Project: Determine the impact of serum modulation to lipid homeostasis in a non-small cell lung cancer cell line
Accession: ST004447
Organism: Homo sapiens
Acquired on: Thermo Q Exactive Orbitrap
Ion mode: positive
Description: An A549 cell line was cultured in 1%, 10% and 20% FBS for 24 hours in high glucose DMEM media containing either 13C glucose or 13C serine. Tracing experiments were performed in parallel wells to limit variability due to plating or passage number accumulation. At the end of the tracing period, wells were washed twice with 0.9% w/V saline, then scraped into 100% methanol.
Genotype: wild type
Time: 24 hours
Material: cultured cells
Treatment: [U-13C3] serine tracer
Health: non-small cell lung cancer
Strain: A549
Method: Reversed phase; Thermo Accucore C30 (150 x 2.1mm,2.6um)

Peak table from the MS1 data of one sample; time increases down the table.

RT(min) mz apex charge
20.30 630.598 3.4e5 -
20.30 602.573 1.7e5 1
20.30 614.577 1.6e5 -
20.30 787.608 1.5e5 -
20.30 635.553 1.3e5 -
20.30 810.683 1.2e5 -
20.30 657.543 9.0e4 -
20.31 626.573 6.3e5 1
20.31 600.557 4.0e5 1
20.31 894.695 3.2e5 1
20.31 605.512 1.8e5 1
20.31 796.667 1.4e5 1
20.31 565.521 9.9e4 -
20.32 990.744 1.5e5 1
20.32 591.535 1.1e5 -
20.33 596.598 9.3e4 -
20.34 628.552 3.3e5 -
20.34 826.665 9.8e4 -
20.35 920.312 2.7e5 1
20.35 838.684 2.4e5 -
20.35 489.478 1.3e5 -
20.36 839.688 2.2e5 -
20.36 541.291 9.9e4 -
20.36 776.787 8.8e4 -
20.36 271.115 8.2e4 -
20.37 786.682 8.7e4 -
20.38 634.614 1.9e5 1
20.39 616.603 8.6e4 -
20.40 740.641 3.8e5 1
20.40 384.193 8.4e4 -
20.41 766.657 1.4e5 1
20.41 544.531 1.2e5 -
20.42 736.755 2.0e5 1
20.43 878.255 1.3e5 2
20.43 685.436 9.9e4 -
20.43 690.603 8.5e4 -
20.44 615.580 5.3e5 1
20.44 638.656 4.7e5 1
20.44 1082.328 1.4e5 -
20.44 716.619 1.1e5 -
20.44 610.626 9.5e4 -
20.44 393.298 8.4e4 -
20.44 812.671 8.1e4 -
20.45 310.310 1.5e5 -
20.45 638.608 1.1e5 -
20.45 477.465 8.6e4 -
20.46 1083.328 1.7e5 1
20.46 563.446 8.7e4 -
20.46 640.614 8.5e4 -
20.47 558.489 2.9e5 1
20.47 369.352 2.4e5 -
20.47 672.593 2.3e5 1
20.47 664.588 1.6e5 1
20.47 677.549 1.2e5 1
20.47 822.670 9.0e4 -
20.47 620.599 8.3e4 -
20.48 798.682 1.8e5 1
20.48 784.622 1.0e5 -
20.48 655.566 9.5e4 -
20.48 820.665 8.9e4 -
20.49 854.709 9.9e4 -
20.50 758.607 6.2e5 1
20.50 706.744 3.0e5 1
20.50 689.717 1.1e5 -
20.50 856.716 8.7e4 -
20.50 329.157 8.2e4 -
20.51 646.577 1.9e5 1
20.51 647.459 1.6e5 1
20.51 780.589 8.7e4 -
20.52 651.532 8.7e4 -
20.53 361.274 9.1e4 -
20.54 553.603 8.4e4 -
20.55 852.642 9.3e4 -
20.58 830.664 2.0e5 -
20.58 826.670 1.8e5 -
20.58 825.674 1.3e5 -
20.59 367.321 2.6e5 1
20.59 855.685 1.1e5 -
20.60 603.533 7.1e5 1
20.60 671.559 4.1e5 1
20.60 824.672 1.4e5 -
20.60 686.606 1.3e5 -
20.60 634.614 1.1e5 -
20.61 915.765 2.8e5 2
20.61 563.542 2.6e5 1
20.61 646.614 1.9e5 1
20.61 626.609 1.7e5 1
20.62 784.666 4.0e5 1
20.62 664.624 3.6e5 1
20.62 908.632 9.0e4 -
20.62 827.673 8.2e4 -
20.63 856.680 2.8e5 1
20.63 600.593 2.6e5 1
20.63 808.623 1.3e5 1
20.63 631.566 1.3e5 1
20.63 835.708 8.6e4 -
20.64 642.603 5.3e5 1
20.64 668.619 5.3e5 1
20.64 635.501 3.5e5 1
20.64 823.667 2.2e5 -
20.64 1200.070 1.6e5 1
20.64 915.265 1.5e5 -
20.64 1174.053 1.5e5 1
20.64 623.562 1.2e5 -
20.64 1195.112 1.2e5 1
20.64 866.646 1.1e5 -
20.64 684.613 1.1e5 -
20.64 593.490 9.9e4 -
20.64 1211.109 9.6e4 -
20.64 726.625 8.4e4 -
20.64 754.656 8.3e4 -
20.65 994.330 2.8e5 1
20.65 537.572 2.8e5 1
20.65 1242.081 2.0e5 1
20.65 1216.064 1.7e5 1
20.65 753.621 1.2e5 -
20.65 1237.125 1.2e5 1
20.65 760.619 9.1e4 -
20.66 656.582 5.9e5 -
20.66 661.517 2.8e5 1
20.66 1274.191 2.2e5 1
20.66 694.633 1.4e5 -
20.66 482.954 1.2e5 -
20.66 762.602 1.1e5 -
20.66 1268.096 9.5e4 1
20.66 882.695 8.2e4 -
20.67 700.730 3.2e5 1
20.67 577.566 2.5e5 -
20.67 597.546 1.6e5 -
20.67 1300.207 1.4e5 1
20.67 1232.180 1.0e5 -
20.67 811.749 9.2e4 -
20.67 748.666 8.8e4 -
20.67 332.331 8.3e4 -
20.68 636.656 3.0e5 -
20.68 676.648 2.0e5 -
20.68 840.720 1.5e5 -
20.68 838.713 1.2e5 1
20.68 271.312 9.2e4 -
20.69 693.628 1.7e5 -
20.69 544.494 8.3e4 -
20.70 693.686 9.2e4 -
20.71 695.693 1.0e5 -
20.71 1170.341 8.4e4 1
20.72 800.653 3.3e5 -
20.72 829.652 1.8e5 -
20.72 1156.346 1.7e5 1
20.72 692.619 1.1e5 -
20.73 830.657 3.1e5 1
20.73 578.570 1.1e5 -
20.73 674.608 9.7e4 -
20.75 828.649 2.7e5 -
20.76 940.853 1.4e5 1
20.77 945.809 1.0e5 1
20.77 831.664 8.9e4 -
20.78 558.546 1.5e5 -
20.78 801.656 1.4e5 -
20.79 563.534 1.1e5 -
20.79 878.664 1.0e5 1
20.80 604.603 3.2e5 1
20.80 794.687 2.8e5 1
20.80 952.273 1.9e5 2
20.80 503.493 1.8e5 1
20.80 634.641 1.4e5 1
20.81 644.595 2.7e5 1
20.81 674.644 1.1e5 -
20.81 628.587 1.0e5 -
20.82 632.636 1.3e5 1
20.82 955.772 9.9e4 -
20.82 880.670 8.3e4 -
20.83 802.634 2.9e5 -
20.83 607.612 1.4e5 -
20.83 652.624 1.2e5 1
20.83 845.727 1.1e5 -
20.83 944.710 1.1e5 -
20.83 822.828 9.1e4 -
20.83 684.650 8.8e4 -
20.84 806.710 8.7e4 -
20.86 863.697 1.8e5 1
20.87 830.708 1.1e5 -
20.87 876.684 9.9e4 1
20.88 918.693 1.5e5 -
20.88 805.708 2.0e5 -
20.88 522.561 1.8e5 -
20.88 873.703 1.2e5 -
20.88 636.629 9.6e4 -
20.90 920.710 6.3e5 1
20.90 866.661 2.2e5 1
20.90 851.251 8.5e4 -
20.90 762.597 8.4e4 -
20.91 854.655 6.7e5 1
20.91 852.648 4.1e5 -
20.91 852.683 3.8e5 -
20.91 892.676 2.9e5 1
20.91 814.688 1.6e5 -
20.91 620.577 1.4e5 -
20.91 477.464 9.5e4 -
20.91 946.725 8.4e4 -
20.92 853.652 3.7e5 -
20.92 1068.347 2.4e5 1
